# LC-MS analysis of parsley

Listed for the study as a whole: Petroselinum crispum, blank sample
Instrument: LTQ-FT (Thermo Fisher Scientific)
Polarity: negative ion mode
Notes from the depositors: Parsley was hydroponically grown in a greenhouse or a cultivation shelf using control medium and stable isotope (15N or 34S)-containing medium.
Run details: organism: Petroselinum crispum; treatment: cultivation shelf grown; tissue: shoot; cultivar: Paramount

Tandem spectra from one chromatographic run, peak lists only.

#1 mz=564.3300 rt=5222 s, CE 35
269.057, 93
270.129, 213
414.317, 35
431.129, 32
444.090, 36
504.488, 1000
519.891, 53

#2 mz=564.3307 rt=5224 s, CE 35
269.127, 165
270.123, 140
504.473, 1000
546.740, 35

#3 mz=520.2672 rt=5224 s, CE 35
153.065, 71
415.355, 58
433.366, 1000
474.213, 40
475.409, 32
477.846, 31
501.669, 267

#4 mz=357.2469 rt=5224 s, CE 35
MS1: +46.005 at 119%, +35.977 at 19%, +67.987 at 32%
185.140, 61
201.074, 43
215.245, 51
229.056, 54
243.240, 65
245.184, 39
257.201, 34
269.271, 33
271.111, 83
285.167, 39
297.322, 80
299.260, 63
315.367, 53
323.284, 88
339.281, 1000
341.305, 150

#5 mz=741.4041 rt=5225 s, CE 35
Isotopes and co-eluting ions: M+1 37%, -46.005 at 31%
267.216, 469
279.177, 228
293.289, 1000
311.281, 451
369.881, 63
383.217, 160
407.359, 192
431.440, 32
447.139, 74
456.104, 75
461.418, 97
471.316, 75
489.518, 129
561.828, 68
562.970, 41
569.685, 77
601.767, 66
611.111, 40
629.461, 60
633.346, 188
638.603, 329
669.258, 91
673.801, 174
677.057, 97
678.793, 108
681.555, 174
684.333, 417
697.452, 233
698.539, 83
709.512, 123
720.003, 55
723.608, 477
724.814, 46

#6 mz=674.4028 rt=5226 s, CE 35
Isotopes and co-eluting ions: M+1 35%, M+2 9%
215.098, 1000
402.445, 53
476.474, 407
587.192, 40
589.183, 36
611.104, 34
629.029, 46
630.299, 70
630.900, 34
656.384, 158

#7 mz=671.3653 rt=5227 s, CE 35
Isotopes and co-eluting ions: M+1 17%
236.944, 254
249.193, 962
259.158, 105
305.149, 58
323.159, 104
328.999, 56
342.391, 121
377.289, 279
387.447, 154
391.324, 71
405.154, 176
421.424, 111
427.334, 139
439.046, 193
439.654, 77
453.467, 81
465.496, 103
493.466, 65
509.299, 260
529.434, 107
544.056, 123
551.484, 75
571.720, 90
575.409, 106
587.434, 210
597.164, 72
624.902, 360
625.717, 190
627.423, 208
635.528, 348
639.168, 117
641.395, 243
643.080, 119
653.348, 1000
654.927, 374
656.061, 75

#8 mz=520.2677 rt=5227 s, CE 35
433.294, 1000
475.425, 44
503.517, 81
504.573, 35

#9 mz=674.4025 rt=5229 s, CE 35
210.021, 32
215.121, 1000
261.212, 31
279.346, 896
282.275, 37
304.370, 42
329.211, 59
330.222, 63
402.078, 60
404.218, 38
412.435, 104
476.389, 401
564.375, 50
587.640, 98
591.007, 51
592.787, 35
606.685, 34
656.413, 183
657.543, 125

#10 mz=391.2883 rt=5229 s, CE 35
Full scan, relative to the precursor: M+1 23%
299.317, 40
327.373, 102
337.332, 57
345.192, 1000
347.292, 66
373.268, 232

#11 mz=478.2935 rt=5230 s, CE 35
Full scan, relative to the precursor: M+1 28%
281.349, 1000

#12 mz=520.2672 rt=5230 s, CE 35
153.151, 31
433.293, 1000
474.218, 78
482.303, 37
501.378, 74
502.498, 83
503.412, 85
504.588, 40

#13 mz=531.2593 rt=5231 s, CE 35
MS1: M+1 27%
225.262, 76
235.174, 258
241.915, 99
242.774, 281
249.227, 131
281.079, 94
327.404, 308
330.955, 51
341.154, 102
361.206, 99
366.143, 32
369.229, 40
395.226, 157
399.287, 83
422.034, 91
431.067, 134
453.130, 114
463.446, 67
464.064, 181
469.867, 291
471.265, 395
477.405, 72
480.016, 63
485.527, 99
486.170, 175
487.543, 71
495.233, 378
496.328, 752
499.535, 122
512.897, 1000
513.531, 42
514.393, 95
528.079, 89

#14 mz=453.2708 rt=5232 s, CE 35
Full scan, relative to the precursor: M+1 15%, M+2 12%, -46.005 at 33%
407.392, 1000
435.165, 53

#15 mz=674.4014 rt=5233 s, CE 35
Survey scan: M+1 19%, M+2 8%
215.132, 166
249.232, 34
279.273, 1000
432.113, 44
476.445, 307
506.194, 79
518.761, 47
630.741, 363
642.586, 41
653.427, 70
655.945, 240

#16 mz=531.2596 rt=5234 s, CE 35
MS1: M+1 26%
187.221, 115
218.890, 99
233.978, 159
241.116, 32
249.277, 389
266.769, 111
281.131, 126
290.810, 69
313.174, 99
325.297, 118
326.808, 124
331.391, 61
353.683, 362
377.110, 103
425.916, 85
427.650, 100
431.476, 75
450.818, 228
468.358, 562
470.533, 342
481.470, 94
485.336, 490
487.048, 94
495.362, 558
496.162, 1000
504.747, 141
513.853, 528
514.465, 48
516.409, 48

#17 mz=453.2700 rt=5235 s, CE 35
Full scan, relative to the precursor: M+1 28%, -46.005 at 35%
407.313, 1000
435.100, 51

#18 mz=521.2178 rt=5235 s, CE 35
161.183, 40
176.012, 69
191.033, 99
193.085, 146
208.894, 184
213.115, 61
223.131, 43
227.040, 73
235.129, 263
284.220, 100
285.190, 548
286.034, 71
291.113, 71
297.149, 139
311.236, 147
313.300, 49
317.189, 51
323.309, 56
329.316, 53
392.987, 53
395.391, 47
423.137, 117
433.376, 1000
434.344, 796
449.269, 59
461.312, 87
467.389, 133
475.194, 84
476.445, 151
477.356, 325
485.190, 73
492.923, 87
502.753, 232
503.468, 478
504.481, 231
506.314, 72

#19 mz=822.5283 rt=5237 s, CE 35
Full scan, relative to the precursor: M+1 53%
762.445, 1000
763.259, 30

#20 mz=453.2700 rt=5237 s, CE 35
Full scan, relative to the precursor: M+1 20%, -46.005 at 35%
407.421, 1000
435.236, 48

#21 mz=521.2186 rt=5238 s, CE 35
162.104, 77
164.946, 54
176.068, 47
190.992, 141
193.029, 41
194.007, 37
209.121, 179
211.895, 35
214.932, 44
235.119, 151
255.029, 59
270.151, 218
284.192, 149
285.328, 204
286.090, 70
329.068, 55
355.232, 81
416.341, 54
417.894, 118
419.357, 67
433.374, 695
434.396, 1000
439.259, 36
462.736, 52
467.391, 99
475.421, 145
476.564, 126
477.496, 350
479.682, 35
481.796, 99
488.808, 95
501.146, 49
502.288, 250
503.203, 218
504.315, 333
505.404, 45

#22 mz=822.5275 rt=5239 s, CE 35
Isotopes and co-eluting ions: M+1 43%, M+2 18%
762.468, 1000

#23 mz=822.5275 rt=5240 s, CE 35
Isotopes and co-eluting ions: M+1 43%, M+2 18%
621.407, 38
727.745, 43
751.440, 52
761.366, 41
762.596, 312
763.584, 1000
787.561, 38
805.738, 58

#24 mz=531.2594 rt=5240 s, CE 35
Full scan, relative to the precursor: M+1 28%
173.050, 285
189.993, 187
243.973, 547
257.820, 133
264.798, 221
272.031, 335
281.113, 215
313.341, 243
326.879, 278
341.116, 548
367.308, 244
393.245, 108
431.274, 313
442.337, 152
467.866, 159
477.700, 184
488.252, 598
489.855, 134
494.229, 70
495.482, 705
496.341, 1000
500.462, 491
504.496, 358
513.585, 554
515.368, 94
518.746, 488

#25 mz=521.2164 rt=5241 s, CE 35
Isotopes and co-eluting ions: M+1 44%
153.147, 46
164.158, 72
164.938, 60
176.067, 42
191.097, 149
209.106, 103
235.065, 179
243.188, 30
265.220, 69
268.176, 44
284.061, 181
285.273, 135
311.307, 183
354.259, 42
357.161, 32
365.268, 93
370.223, 61
371.148, 35
407.142, 69
409.457, 85
429.830, 30
433.327, 353
434.435, 1000
441.786, 39
446.502, 85
459.377, 84
465.428, 64
466.977, 67
467.702, 42
475.446, 58
477.303, 450
491.531, 34
502.456, 380
503.450, 418
505.355, 50
506.250, 74

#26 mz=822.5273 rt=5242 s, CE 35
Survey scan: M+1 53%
762.499, 1000

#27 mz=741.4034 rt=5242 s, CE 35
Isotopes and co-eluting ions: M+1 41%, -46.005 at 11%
233.185, 135
267.310, 200
280.127, 35
293.343, 302
294.357, 82
308.823, 64
311.384, 121
319.139, 86
393.248, 90
409.180, 115
416.326, 61
433.189, 135
447.396, 93
460.353, 59
462.413, 69
505.394, 44
513.394, 32
535.599, 66
554.076, 69
573.193, 98
575.395, 31
609.448, 48
610.832, 138
631.079, 97
651.118, 90
667.046, 63
673.971, 56
677.059, 85
678.826, 41
686.187, 127
695.422, 1000
723.267, 636

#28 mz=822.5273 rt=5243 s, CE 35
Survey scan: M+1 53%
567.595, 66
737.730, 38
762.303, 425
763.569, 1000
779.236, 34
792.750, 45
805.312, 103

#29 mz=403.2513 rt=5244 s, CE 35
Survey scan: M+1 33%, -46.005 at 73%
135.008, 70
149.020, 78
150.984, 99
152.884, 418
173.119, 32
261.304, 34
291.320, 76
331.103, 61
333.788, 66
339.303, 1000
357.239, 934
359.008, 185
362.270, 140
367.850, 32
371.207, 89
375.911, 32
384.691, 268
387.413, 455
399.241, 45

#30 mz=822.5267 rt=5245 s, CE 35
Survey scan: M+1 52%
545.238, 33
605.308, 32
669.533, 39
762.447, 341
763.513, 1000
787.297, 43
805.704, 79

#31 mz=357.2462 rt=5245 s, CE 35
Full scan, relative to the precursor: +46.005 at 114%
170.930, 46
187.072, 51
215.001, 101
229.164, 47
241.079, 119
243.153, 42
257.270, 80
259.268, 35
271.255, 46
297.246, 68
313.274, 33
329.245, 34
339.275, 1000
341.310, 168

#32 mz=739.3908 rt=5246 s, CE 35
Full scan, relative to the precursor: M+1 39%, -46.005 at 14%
207.167, 30
249.106, 83
461.149, 71
663.317, 35
693.453, 1000
703.616, 31
721.122, 82

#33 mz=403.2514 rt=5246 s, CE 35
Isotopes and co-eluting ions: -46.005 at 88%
149.085, 88
152.966, 468
157.034, 60
223.137, 89
229.194, 37
236.988, 79
268.288, 50
275.099, 118
285.296, 64
290.143, 37
291.269, 76
310.802, 126
313.270, 43
321.116, 73
325.178, 45
329.302, 78
339.189, 998
343.415, 56
345.150, 30
345.857, 36
357.239, 1000
359.333, 225
361.192, 66
362.067, 44
367.057, 35
368.001, 40
374.026, 100
375.203, 129
385.340, 516
386.167, 128
387.417, 244

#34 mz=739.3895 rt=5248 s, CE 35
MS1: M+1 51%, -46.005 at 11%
280.253, 33
443.423, 70
692.833, 69
693.488, 1000
695.355, 40
721.534, 148

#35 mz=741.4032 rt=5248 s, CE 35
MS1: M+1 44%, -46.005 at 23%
249.229, 204
253.231, 183
277.235, 1000
279.344, 334
281.246, 394
293.178, 152
307.173, 220
325.058, 69
412.357, 59
413.425, 156
447.337, 237
507.144, 891
507.749, 541
558.134, 643
585.394, 53
623.548, 88
625.378, 107
651.301, 96
655.524, 59
679.413, 42
683.543, 228
695.347, 169
697.359, 114
698.027, 206
699.576, 81
705.557, 165
707.908, 112
714.304, 86
722.526, 134
723.830, 202
725.217, 124
725.980, 35
736.297, 48

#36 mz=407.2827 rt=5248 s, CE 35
343.402, 52
389.438, 1000

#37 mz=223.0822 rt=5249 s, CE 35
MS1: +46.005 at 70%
163.088, 1000
177.031, 43
178.927, 45
205.053, 79

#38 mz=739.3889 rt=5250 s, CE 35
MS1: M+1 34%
225.170, 36
279.070, 57
461.213, 63
693.399, 1000
695.397, 68

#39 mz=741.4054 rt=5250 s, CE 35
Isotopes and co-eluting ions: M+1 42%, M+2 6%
265.001, 136
267.222, 272
274.811, 393
278.981, 454
282.277, 118
308.379, 161
311.297, 269
312.388, 188
405.672, 114
415.284, 199
430.390, 44
439.357, 162
484.088, 92
489.411, 94
505.340, 837
507.577, 85
560.941, 114
570.625, 76
638.629, 172
642.999, 54
652.165, 84
660.615, 1000
678.206, 130
682.842, 179
694.337, 45
696.414, 888
700.111, 86
708.415, 99
710.121, 38
722.466, 390
723.453, 551
724.694, 686
726.396, 162

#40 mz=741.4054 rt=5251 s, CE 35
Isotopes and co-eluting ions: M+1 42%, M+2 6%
267.168, 135
277.340, 532
279.342, 93
307.325, 177
406.667, 123
412.439, 37
415.189, 45
439.373, 70
479.142, 75
507.366, 1000
523.619, 34
554.978, 114
597.546, 161
603.698, 32
625.287, 184
637.329, 51
641.394, 115
653.559, 50
655.140, 58
697.390, 274
707.655, 291
721.404, 87
724.890, 130
